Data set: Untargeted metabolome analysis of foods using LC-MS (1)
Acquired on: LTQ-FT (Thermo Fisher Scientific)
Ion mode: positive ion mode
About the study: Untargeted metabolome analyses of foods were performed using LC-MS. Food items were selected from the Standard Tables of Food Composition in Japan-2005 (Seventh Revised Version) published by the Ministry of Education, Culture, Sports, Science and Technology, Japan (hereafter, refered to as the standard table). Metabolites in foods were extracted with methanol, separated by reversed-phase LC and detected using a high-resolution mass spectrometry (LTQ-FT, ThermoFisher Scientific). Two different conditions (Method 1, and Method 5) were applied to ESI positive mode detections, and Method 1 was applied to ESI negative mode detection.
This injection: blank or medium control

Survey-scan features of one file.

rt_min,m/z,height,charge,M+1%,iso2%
69.00,198.185,2.5e3,-,-,-
69.00,1104.819,2.3e3,-,-,-
69.04,789.190,4.4e3,-,-,-
69.04,394.606,2.7e3,-,-,-
69.08,373.240,3.5e3,-,-,-
69.11,346.258,4.1e3,1,25,-
69.11,390.266,3.6e3,-,-,-
69.11,327.271,2.7e3,1,32,-
69.11,297.242,2.6e3,-,-,-
69.11,502.204,2.4e3,-,-,-
69.14,341.250,4.5e3,-,-,-
69.14,355.230,3.6e3,-,-,-
69.14,392.287,3.2e3,-,-,-
69.18,343.266,4.1e3,-,-,-
69.18,424.939,3.6e3,-,-,-
69.24,613.804,5.2e3,-,-,-
69.24,552.425,3.7e3,-,-,-
69.24,424.945,2.6e3,-,-,-
69.24,295.226,2.5e3,-,-,-
69.27,249.206,3.6e3,-,-,-
69.27,357.245,3.4e3,-,-,-
69.27,440.267,3.3e3,-,-,-
69.27,502.206,2.4e3,-,-,-
69.30,690.495,5.1e3,-,-,-
69.30,311.221,4.0e3,-,-,-
69.30,552.397,3.5e3,-,-,-
69.30,394.578,2.8e3,-,-,-
69.33,360.238,3.0e3,-,-,-
69.33,394.573,2.4e3,-,-,-
69.37,426.288,4.7e3,-,-,-
69.37,789.149,4.3e3,-,-,-
69.37,552.407,3.5e3,-,-,-
69.37,424.928,2.7e3,-,-,-
69.37,920.664,2.6e3,-,-,-
69.40,359.261,4.0e3,-,-,-
69.40,394.583,3.3e3,-,-,-
69.40,460.346,2.5e3,-,-,-
69.40,502.194,2.3e3,-,-,-
69.43,789.126,3.9e3,-,-,-
69.47,690.481,5.5e3,-,-,-
69.47,613.764,4.6e3,-,-,-
69.47,552.389,3.2e3,-,-,-
69.47,424.921,2.7e3,-,-,-
69.47,378.285,2.6e3,-,-,-
69.47,460.326,2.5e3,-,-,-
69.47,920.639,2.3e3,-,-,-
69.50,392.264,2.8e3,1,25,-
69.50,297.242,2.6e3,-,-,-
69.53,613.798,6.0e3,-,-,-
69.53,789.162,4.7e3,-,-,-
69.53,552.417,3.9e3,-,-,-
69.53,422.293,3.3e3,-,-,-
69.56,424.938,2.9e3,-,-,-
69.56,394.588,2.7e3,-,-,-
69.60,378.248,5.8e3,-,-,-
69.60,1380.994,3.5e3,-,-,-
69.60,392.287,3.4e3,-,-,-
69.60,360.238,3.0e3,-,-,-
69.63,311.221,3.5e3,-,-,-
69.63,297.242,2.7e3,-,-,-
69.67,920.685,2.5e3,-,-,-
69.67,1104.813,2.4e3,-,-,-
69.70,396.259,2.3e3,-,-,-
69.73,394.298,2.6e3,-,-,-
69.73,327.271,2.6e3,-,-,-
69.77,394.608,3.6e3,-,-,-
69.77,424.961,3.2e3,-,-,-
69.77,1381.056,3.0e3,-,-,-
69.77,460.372,2.4e3,-,-,-
69.80,376.287,2.9e3,-,-,-
69.83,552.454,3.8e3,-,-,-
69.83,249.206,3.7e3,-,-,-
69.83,394.617,3.3e3,-,-,-
69.83,1381.085,3.2e3,-,-,-
69.83,387.219,2.3e3,-,-,-
69.90,355.230,4.1e3,-,-,-
69.90,373.240,4.0e3,-,-,-
69.90,394.596,2.4e3,-,-,-
69.94,789.199,4.9e3,-,-,-
69.94,343.266,4.4e3,-,-,-
69.94,392.287,3.7e3,-,-,-
69.94,311.221,3.0e3,-,-,-
69.97,422.256,2.4e3,-,-,-
70.01,346.258,4.4e3,-,-,-
70.01,424.941,3.3e3,-,-,-
70.04,325.210,2.6e3,-,-,-
70.07,424.949,3.4e3,-,-,-
70.07,920.714,2.7e3,-,-,-
70.07,1104.843,2.4e3,-,-,-
70.07,460.363,2.4e3,-,-,-
70.18,355.229,4.1e3,1,28,-
70.18,424.945,2.9e3,-,-,-
70.21,552.426,4.0e3,-,-,-
70.24,311.221,3.3e3,-,-,-
70.27,424.970,2.8e3,-,-,-
70.27,327.271,2.8e3,-,-,-
70.31,613.816,6.0e3,-,-,-
70.31,390.267,4.4e3,-,-,-
70.31,392.287,3.2e3,-,-,-
70.34,343.266,4.7e3,-,-,-
70.34,552.432,4.2e3,-,-,-
70.34,297.242,3.1e3,-,-,-
70.38,552.409,3.7e3,-,-,-
70.38,394.582,3.3e3,-,-,-
70.38,502.191,2.3e3,-,-,-
70.42,228.196,5.1e3,-,-,-
70.42,460.358,3.4e3,-,-,-
70.45,789.178,4.9e3,-,-,-
70.45,1381.012,3.4e3,-,-,-
70.45,1104.826,3.0e3,-,-,-
70.45,502.209,2.8e3,-,-,-
70.45,422.256,2.5e3,-,-,-
70.48,920.698,2.8e3,-,-,-
70.52,426.288,5.3e3,-,-,-
70.55,552.445,3.7e3,-,-,-
70.55,394.602,2.5e3,-,-,-
70.55,424.955,2.3e3,-,-,-
70.59,390.267,5.3e3,-,-,-
70.59,552.437,3.7e3,-,-,-
70.59,502.217,2.5e3,-,-,-
70.62,346.258,5.6e3,-,-,-
70.62,249.206,3.5e3,-,-,-
70.62,404.282,2.9e3,-,-,-
70.66,690.518,5.9e3,-,-,-
70.66,613.796,5.2e3,-,-,-
70.66,789.159,4.1e3,-,-,-
70.66,228.195,3.2e3,-,-,-
70.66,1104.805,2.6e3,-,-,-
70.69,355.230,5.7e3,-,-,-
70.69,440.267,3.7e3,-,-,-
70.69,311.221,3.4e3,-,-,-
70.69,360.238,2.9e3,-,-,-
70.73,394.607,2.9e3,-,-,-
70.76,690.546,5.8e3,-,-,-
70.76,789.192,4.7e3,-,-,-
70.76,552.443,4.3e3,-,-,-
70.76,424.956,3.5e3,-,-,-
70.76,394.601,3.1e3,-,-,-
70.76,920.719,2.6e3,-,-,-
70.80,613.818,5.8e3,-,-,-
70.80,392.287,3.5e3,-,-,-
70.83,394.594,4.3e3,-,-,-
70.83,424.949,3.8e3,-,-,-
70.83,297.242,3.0e3,-,-,-
70.86,690.506,4.0e3,-,-,-
70.90,341.250,5.1e3,-,-,-
70.90,249.206,2.9e3,-,-,-
70.93,552.417,4.2e3,-,-,-
70.93,424.938,4.1e3,-,-,-
70.93,373.240,3.8e3,-,-,-
70.93,311.221,3.4e3,-,-,-
70.93,502.198,2.4e3,-,-,-
70.96,343.266,4.9e3,-,-,-
70.96,789.198,4.6e3,-,-,-
70.96,502.224,2.9e3,-,-,-
70.96,376.287,2.7e3,-,-,-
71.00,424.961,3.8e3,-,-,-
71.03,789.159,5.3e3,-,-,-
71.03,394.587,3.6e3,-,-,-
71.03,297.242,3.0e3,1,33,-
71.03,266.232,2.4e3,-,-,-
71.06,327.271,3.2e3,-,-,-
71.09,1380.983,3.6e3,-,-,-
71.09,198.185,2.9e3,-,-,-
71.13,920.678,2.6e3,-,-,-
71.13,360.238,2.5e3,-,-,-
71.13,422.256,2.5e3,-,-,-
71.16,460.351,2.8e3,-,-,-
71.20,341.250,5.0e3,-,-,-
71.20,552.419,4.8e3,-,-,-
71.20,424.941,3.8e3,-,-,-
71.20,413.233,3.1e3,-,-,-
71.20,313.237,2.6e3,-,-,-
71.23,249.206,4.0e3,-,-,-
71.27,394.589,4.0e3,-,-,-
71.30,297.242,3.0e3,-,-,-
71.30,360.238,2.3e3,-,-,-
71.33,552.443,4.3e3,-,-,-
71.37,424.956,3.2e3,-,-,-
71.37,920.708,2.7e3,-,-,-
71.37,360.274,2.6e3,-,-,-
71.40,313.237,2.4e3,-,-,-
71.48,373.240,4.5e3,-,-,-
71.48,424.943,3.4e3,-,-,-
71.48,502.200,2.4e3,-,-,-
71.54,376.287,3.0e3,-,-,-
71.54,394.298,2.8e3,-,-,-
71.54,920.693,2.7e3,-,-,-
71.58,297.242,3.1e3,-,-,-
71.61,311.221,4.7e3,-,-,-
71.61,359.261,4.1e3,1,20,-
71.65,440.267,3.2e3,-,-,-
71.65,295.226,2.3e3,-,-,-
71.68,552.430,4.5e3,-,-,-
71.68,424.949,3.7e3,-,-,-
71.72,690.554,3.6e3,-,-,-
71.72,392.287,3.4e3,-,-,-
71.72,413.233,2.8e3,-,-,-
71.72,313.237,2.7e3,-,-,-
71.72,424.959,2.4e3,-,-,-
71.75,376.287,2.7e3,-,-,-
71.79,613.773,4.4e3,-,-,-
71.79,360.238,2.8e3,-,-,-
71.82,426.288,4.9e3,-,-,-
71.82,789.140,4.2e3,-,-,-
71.82,613.787,4.0e3,-,-,-
71.82,690.510,3.7e3,-,-,-
71.82,378.285,3.2e3,-,-,-
71.82,552.412,3.1e3,-,-,-
71.89,373.240,4.1e3,1,29,-
71.89,327.271,4.0e3,-,-,-
71.92,394.598,3.3e3,-,-,-
71.96,341.250,5.4e3,-,-,-
71.96,424.951,3.6e3,-,-,-
71.96,357.245,3.5e3,-,-,-
72.02,424.924,3.6e3,-,-,-
72.05,392.287,3.3e3,-,-,-
72.05,502.204,2.5e3,-,-,-
72.09,552.423,4.8e3,-,-,-
72.09,426.288,4.6e3,-,-,-
72.09,460.354,2.9e3,-,-,-
72.12,789.157,5.0e3,-,-,-
72.12,313.237,2.5e3,-,-,-
72.15,355.230,3.6e3,-,-,-
72.15,920.684,3.5e3,-,-,-
72.19,811.309,5.4e3,1,44,-
72.22,795.335,5.8e3,1,46,-
72.22,425.136,5.6e3,-,-,-
72.22,790.348,3.6e3,1,48,-
72.22,297.242,3.4e3,-,-,-
72.22,387.174,3.1e3,-,-,-
72.22,418.215,2.5e3,-,-,-
72.22,271.189,2.4e3,-,-,-
72.22,581.260,2.3e3,-,-,-
72.26,799.404,2.3e3,-,-,-
72.29,750.441,3.0e3,1,60,-
72.29,410.165,2.8e3,-,-,-
72.33,394.608,2.7e3,-,-,-
72.36,789.192,4.6e3,-,-,-
72.36,552.440,3.7e3,-,-,-
72.36,295.227,2.3e3,-,-,-
72.43,343.266,5.5e3,1,24,-
72.43,440.267,3.6e3,-,-,-
72.46,376.287,2.4e3,-,-,-
72.46,460.349,2.4e3,-,-,-
72.49,359.261,4.6e3,-,-,-
72.49,311.221,4.0e3,1,18,-
72.49,297.242,3.8e3,-,-,-
72.49,422.293,2.4e3,-,-,-
72.49,283.263,2.3e3,-,-,-
72.53,690.506,5.7e3,-,-,-
72.53,789.152,5.0e3,-,-,-
72.53,355.230,3.6e3,1,27,-
72.53,424.932,3.5e3,-,-,-
72.60,311.221,3.9e3,1,18,-
72.60,297.242,3.7e3,-,-,-
72.63,378.248,4.2e3,-,-,-
72.63,392.287,3.5e3,-,-,-
72.63,360.274,2.9e3,-,-,-
72.63,198.185,2.5e3,-,-,-
72.67,426.288,5.1e3,1,27,-
72.67,341.250,5.1e3,1,25,-
72.67,376.287,3.2e3,-,-,-
72.67,422.257,3.2e3,-,-,-
72.70,254.088,4.7e3,-,-,-
72.70,295.227,2.3e3,-,-,-
72.73,378.285,3.8e3,-,-,-
72.77,341.250,5.2e3,-,-,-
72.77,249.206,4.6e3,-,-,-
72.80,613.841,5.1e3,-,-,-
72.84,311.221,5.2e3,-,-,-
72.84,413.232,4.0e3,-,-,-
72.84,369.224,2.9e3,-,-,-
72.90,163.848,2.5e3,-,-,-
72.93,431.243,4.9e3,-,-,-
72.93,359.261,4.5e3,-,-,-
72.93,1221.988,3.7e3,-,-,-
72.93,297.242,3.4e3,-,-,-
72.96,858.182,5.7e3,-,-,-
73.09,253.074,5.7e3,-,-,-
73.11,253.099,5.1e3,-,-,-
73.11,612.619,4.8e3,-,-,-
73.11,253.065,4.0e3,-,-,-
73.20,253.097,5.3e3,-,-,-
73.20,846.107,3.9e3,-,-,-
73.23,253.680,5.3e3,-,-,-
73.23,253.068,4.6e3,-,-,-
73.23,253.103,3.6e3,-,-,-
73.25,251.993,2.6e3,-,-,-
73.28,251.876,5.6e3,-,-,-
73.28,254.304,4.9e3,-,-,-
73.34,311.221,4.8e3,-,-,-
73.37,858.186,4.6e3,-,-,-
73.43,413.232,5.1e3,-,-,-
73.43,360.274,3.8e3,-,-,-
73.43,448.258,3.5e3,-,-,-
73.46,249.206,4.4e3,-,-,-
73.52,327.271,3.7e3,-,-,-
73.52,297.242,3.1e3,-,-,-
73.55,373.240,4.7e3,-,-,-
73.58,424.942,3.9e3,-,-,-
73.61,369.224,2.6e3,-,-,-
73.64,327.271,3.6e3,-,-,-
73.64,297.242,2.8e3,-,-,-
73.67,552.387,5.7e3,-,-,-
73.67,424.917,5.5e3,-,-,-
73.67,394.569,4.8e3,-,-,-
73.67,460.325,3.2e3,-,-,-
73.67,198.185,2.4e3,-,-,-
73.74,311.221,5.2e3,-,-,-
73.74,394.564,3.2e3,-,-,-
73.74,378.248,3.0e3,-,-,-
73.77,249.206,3.4e3,-,-,-
73.77,376.287,2.5e3,-,-,-
73.81,789.130,5.9e3,-,-,-
73.81,552.403,3.0e3,-,-,-
73.81,392.287,2.8e3,-,-,-
73.88,355.229,4.3e3,-,-,-
73.88,360.274,3.3e3,1,36,-
73.91,552.417,4.9e3,-,-,-
73.91,327.271,4.5e3,1,24,-
73.91,394.587,4.0e3,-,-,-
73.91,424.940,3.9e3,-,-,-
73.91,460.347,3.0e3,-,-,-
73.91,920.673,2.9e3,-,-,-
73.91,422.256,2.4e3,-,-,-
73.94,789.160,5.9e3,-,-,-
73.94,343.266,5.7e3,1,34,-
73.94,378.248,3.6e3,-,-,-
73.94,1104.796,2.9e3,-,-,-
73.97,789.147,5.9e3,-,-,-
73.97,297.242,4.1e3,-,-,-
73.97,424.932,3.5e3,-,-,-
73.97,360.238,2.8e3,-,-,-
73.97,365.272,2.3e3,-,-,-
74.00,440.267,3.0e3,-,-,-
74.04,613.806,6.0e3,-,-,-
74.04,394.599,2.8e3,-,-,-
74.07,373.240,4.8e3,-,-,-
74.07,376.287,3.0e3,-,-,-
74.07,357.245,2.9e3,-,-,-
74.11,552.399,3.5e3,-,-,-
74.14,1380.993,3.3e3,-,-,-
74.14,920.686,2.4e3,-,-,-
74.17,390.267,2.7e3,1,30,-
74.21,613.799,5.5e3,-,-,-
74.21,378.248,3.4e3,-,-,-
74.21,376.287,2.8e3,-,-,-
74.21,394.298,2.5e3,-,-,-
74.21,424.945,2.5e3,-,-,-
74.25,359.261,4.8e3,-,-,-
74.25,360.238,2.5e3,-,-,-
74.28,249.206,4.7e3,-,-,-
74.28,327.271,4.5e3,-,-,-
74.28,552.390,3.8e3,-,-,-
74.28,394.569,2.6e3,-,-,-
74.31,789.128,5.4e3,-,-,-
74.31,424.926,3.7e3,-,-,-
74.31,920.647,3.0e3,-,-,-
74.31,502.181,2.7e3,-,-,-
74.35,392.287,3.3e3,-,-,-
74.38,422.256,2.7e3,-,-,-
74.41,789.149,5.3e3,-,-,-
74.41,920.667,3.0e3,-,-,-
74.45,1104.770,2.7e3,-,-,-
74.48,424.934,4.3e3,-,-,-
74.48,413.233,2.8e3,-,-,-
74.48,283.263,2.5e3,-,-,-
74.56,325.210,2.3e3,-,-,-
74.59,440.267,4.2e3,-,-,-
74.59,552.426,3.0e3,-,-,-
74.62,327.271,4.0e3,-,-,-
74.62,460.336,2.8e3,-,-,-
74.62,295.226,2.4e3,-,-,-
74.66,373.240,4.7e3,-,-,-
74.66,1104.809,2.4e3,-,-,-
74.69,552.391,4.6e3,-,-,-
74.73,502.184,2.6e3,-,-,-
74.76,789.161,4.8e3,-,-,-
74.76,394.593,4.0e3,-,-,-
74.76,1380.986,3.4e3,-,-,-
74.76,460.352,3.1e3,-,-,-
74.76,1221.990,2.6e3,-,-,-
74.79,327.271,5.0e3,-,-,-
74.79,422.256,2.8e3,-,-,-
74.82,690.467,5.1e3,-,-,-
74.82,789.105,3.7e3,-,-,-
74.82,424.914,3.2e3,-,-,-
74.82,394.565,2.9e3,-,-,-
74.85,357.245,3.4e3,-,-,-
74.85,392.287,3.1e3,-,-,-
74.88,920.661,2.6e3,-,-,-
74.88,502.192,2.5e3,-,-,-
74.88,1104.783,2.4e3,-,-,-
74.92,424.931,3.5e3,-,-,-
74.92,458.278,2.5e3,-,-,-
74.92,198.185,2.4e3,-,-,-
74.95,552.406,4.3e3,-,-,-
74.95,394.579,3.3e3,-,-,-
74.95,394.298,2.5e3,-,-,-
